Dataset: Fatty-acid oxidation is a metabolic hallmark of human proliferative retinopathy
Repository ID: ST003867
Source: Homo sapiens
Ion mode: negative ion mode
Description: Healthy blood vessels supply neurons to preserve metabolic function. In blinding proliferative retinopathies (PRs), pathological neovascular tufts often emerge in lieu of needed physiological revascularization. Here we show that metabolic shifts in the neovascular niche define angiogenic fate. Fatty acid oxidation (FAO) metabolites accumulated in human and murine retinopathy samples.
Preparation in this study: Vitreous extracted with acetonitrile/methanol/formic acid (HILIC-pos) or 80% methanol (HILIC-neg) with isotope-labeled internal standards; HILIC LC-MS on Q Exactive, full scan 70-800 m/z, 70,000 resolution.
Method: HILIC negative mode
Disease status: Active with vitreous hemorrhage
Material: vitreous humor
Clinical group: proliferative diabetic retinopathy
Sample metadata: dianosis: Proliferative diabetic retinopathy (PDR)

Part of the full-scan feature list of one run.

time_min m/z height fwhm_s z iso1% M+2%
9.80 105.019 4.4e5 3 - - -
9.80 246.940 2.6e5 44 - - -
9.80 142.020 2.1e5 2 - - -
9.80 77.970 1.5e5 16 - - -
9.81 168.963 1.4e5 30 - - -
9.84 259.512 2.2e5 12 2 23 -
9.84 135.030 1.5e5 44 - - -
9.85 89.024 1.3e6 2 - - -
9.85 211.065 3.4e5 82 - - -
9.85 142.020 1.8e5 4 - - -
9.87 212.065 2.7e5 13 - - -
9.88 108.996 4.7e5 3 - - -
9.88 172.952 3.3e5 2 - - -
9.88 259.010 9.8e5 18 - - -
9.89 108.996 4.8e5 2 - - -
9.90 105.019 4.5e5 4 - - -
9.90 143.743 1.5e5 42 - - -
9.91 172.950 3.9e5 8 - - -
9.92 108.996 4.7e5 6 - - -
9.92 274.060 1.3e5 20 - - -
9.92 142.020 1.5e5 1 - - -
9.92 89.024 1.1e6 1 - - -
9.93 89.024 1.3e6 2 - - -
9.93 266.046 2.2e5 9 - - -
9.93 142.020 1.8e5 1 - - -
9.94 129.019 1.1e6 2 - - -
9.95 95.980 5.6e5 6 - - -
9.95 212.065 2.5e5 15 - - -
9.95 311.039 4.4e5 12 - - -
9.95 172.951 4.3e5 4 - - -
9.95 196.994 3.1e5 81 - - -
9.95 194.057 2.1e5 118 1 23 -
9.96 173.961 1.3e5 1 - - -
9.96 142.020 1.8e5 2 - - -
9.99 119.017 3.1e5 67 - - -
9.99 77.970 1.4e5 22 - - -
9.99 172.951 4.8e5 4 - - -
10.00 88.988 1.3e5 66 - - -
10.01 313.042 1.7e5 71 - - -
10.02 236.992 1.8e5 129 - - -
10.02 172.952 4.4e5 2 - - -
10.02 253.075 1.4e5 100 - - -
10.02 195.906 1.3e5 61 - - -
10.03 108.996 4.5e5 3 - - -
10.03 96.977 3.2e5 59 - - -
10.03 173.962 1.7e5 5 - - -
10.04 89.024 1.3e6 3 - - -
10.04 172.966 4.7e5 77 - - -
10.04 212.086 2.4e5 23 - - -
10.04 218.006 2.1e5 134 - - -
10.06 172.951 4.2e5 6 - - -
10.07 136.991 3.7e5 103 - - -
10.07 89.024 1.3e6 2 - - -
10.08 172.952 4.2e5 2 - - -
10.08 156.952 1.4e5 28 - - -
10.09 156.944 6.3e5 42 - - -
10.09 172.951 4.1e5 8 - - -
10.09 108.996 3.5e5 5 - - -
10.09 175.954 2.5e5 294 - - -
10.10 212.065 2.3e5 5 - - -
10.12 195.051 1.6e5 43 - - -
10.13 89.024 1.4e6 3 - - -
10.13 173.961 1.7e5 8 - - -
10.18 76.970 1.7e6 2 - - -
10.19 89.024 1.4e6 2 - - -
10.19 95.980 5.5e5 39 - - -
10.19 172.951 4.4e5 9 - - -
10.19 172.952 4.2e5 3 - - -
10.19 212.065 2.3e5 11 - - -
10.19 105.019 3.9e5 8 - - -
10.20 194.053 1.9e5 57 - - -
10.20 89.024 1.5e6 2 - - -
10.20 155.947 1.0e6 51 - - -
10.24 89.024 1.4e6 2 - - -
10.24 111.009 1.4e5 11 - - -
10.27 89.024 1.5e6 3 - - -
10.27 173.009 6.5e5 28 - - -
10.27 116.929 4.9e5 18 - - -
10.27 255.233 1.5e5 64 - - -
10.28 291.021 1.8e5 151 - - -
10.29 76.970 1.4e6 1 - - -
10.31 172.950 4.0e5 6 - - -
10.31 89.024 1.5e6 2 - - -
10.31 105.019 2.7e5 2 - - -
10.32 142.020 2.2e5 5 - - -
10.34 172.964 4.1e5 11 - - -
10.36 76.970 1.6e6 2 - - -
10.39 172.951 4.0e5 6 - - -
10.39 89.024 1.6e6 4 - - -
10.40 115.004 2.6e5 9 - - -
10.43 76.970 1.5e6 4 - - -
10.43 136.991 3.6e5 10 - - -
10.45 89.024 1.5e6 1 1 4 -
10.45 172.950 4.5e5 7 - - -
10.46 212.067 1.4e5 3 - - -
10.46 89.024 1.5e6 2 - - -
10.50 76.970 1.4e6 4 - - -
10.50 212.065 1.7e5 10 - - -
10.50 328.047 9.3e5 6 1 20 2
10.51 141.525 1.4e5 5 - - -
